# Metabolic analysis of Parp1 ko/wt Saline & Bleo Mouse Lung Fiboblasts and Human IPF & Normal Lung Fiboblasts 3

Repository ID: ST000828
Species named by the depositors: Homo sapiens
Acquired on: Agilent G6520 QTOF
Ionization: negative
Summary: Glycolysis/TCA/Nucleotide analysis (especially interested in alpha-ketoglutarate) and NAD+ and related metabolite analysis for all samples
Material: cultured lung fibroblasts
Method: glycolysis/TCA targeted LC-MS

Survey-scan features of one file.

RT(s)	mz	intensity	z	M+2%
244	143.034	1.6e3	-	-
245	331.263	1.3e4	1	-
245	379.250	2.8e3	1	-
245	297.277	2.1e3	-	-
246	327.232	4.5e4	1	-
246	329.247	2.9e4	1	-
246	463.326	5.7e3	-	-
246	363.209	2.8e3	1	-
246	209.084	2.3e3	-	-
247	283.264	2.7e5	1	3
247	507.296	2.2e3	1	-
247	365.220	1.7e3	-	-
249	306.250	4.3e3	-	-
249	307.262	3.5e3	1	-
250	341.208	2.6e3	-	-
250	295.263	1.9e3	-	-
250	464.328	1.7e3	-	-
251	101.024	1.8e3	-	-
252	305.246	1.8e4	-	-
252	483.294	6.0e3	1	-
252	143.034	1.8e3	-	-
253	303.232	1.8e5	1	-
253	89.024	7.5e3	-	-
253	339.206	6.3e3	-	-
253	181.070	4.1e3	-	-
253	321.212	3.7e3	-	-
253	251.095	2.3e3	-	-
255	461.311	2.2e3	-	-
256	885.549	9.0e4	1	16
256	883.533	1.9e4	1	-
256	270.251	2.2e3	-	-
256	71.014	1.9e3	-	-
256	911.563	1.6e3	1	-
257	869.552	8.1e3	1	-
258	281.248	1.0e5	1	-
258	302.218	6.2e3	-	-
258	161.045	2.5e3	-	-
258	872.551	1.8e3	-	-
259	279.232	2.8e4	1	-
259	301.216	2.8e4	1	-
260	269.248	1.1e4	-	-
261	871.550	4.1e3	-	-
261	171.101	1.7e3	-	-
262	310.149	2.2e4	-	-
264	267.232	6.1e3	-	-
264	271.228	1.7e3	-	-
265	859.528	2.1e3	-	-
266	351.219	2.5e3	1	-
267	255.232	2.4e5	1	-
269	857.518	6.3e3	1	-
269	435.295	3.6e3	1	-
269	121.030	3.5e3	1	-
269	297.246	2.0e3	-	-
270	261.059	2.2e3	-	-
272	277.216	3.5e3	-	-
274	293.179	6.1e3	-	-
274	251.200	2.6e3	-	-
274	171.138	1.7e3	-	-
275	130.087	1.6e5	1	-
275	253.216	4.0e4	1	-
276	297.243	2.7e3	-	-
277	257.236	3.5e3	-	-
279	249.185	4.6e3	-	-
281	241.216	1.2e4	1	-
282	187.006	3.2e3	-	-
283	557.285	3.3e3	-	-
284	555.271	1.0e4	-	-
285	269.243	2.6e3	-	-
288	227.201	2.4e4	-	-
289	239.124	4.6e3	1	-
289	556.275	3.2e3	-	-
290	168.066	4.4e3	-	-
291	228.204	4.2e3	-	-
293	509.287	8.4e3	1	15
293	531.271	3.3e3	1	-
293	319.227	2.2e3	1	-
297	507.271	2.3e3	-	-
300	249.029	2.3e3	-	-
301	225.184	1.7e3	-	-
302	242.078	1.8e3	-	-
302	483.270	1.7e3	-	-
303	157.036	2.5e3	-	-
304	353.048	5.1e3	-	-
306	243.062	6.2e3	1	-
306	482.174	4.7e3	1	-
306	285.100	2.6e3	-	-
307	213.185	5.0e3	-	-
310	299.257	4.3e3	-	-
311	299.201	2.3e3	1	-
313	199.169	1.2e4	-	-
313	88.040	4.3e3	-	-
318	200.173	1.9e3	-	-
321	248.972	1.2e4	-	-
321	151.042	2.0e3	-	-
327	418.110	1.5e4	-	-
328	309.170	4.2e3	-	-
329	117.074	2.3e3	-	-
330	249.030	2.7e3	-	-
333	239.077	1.2e4	-	-
333	420.108	5.9e3	1	6
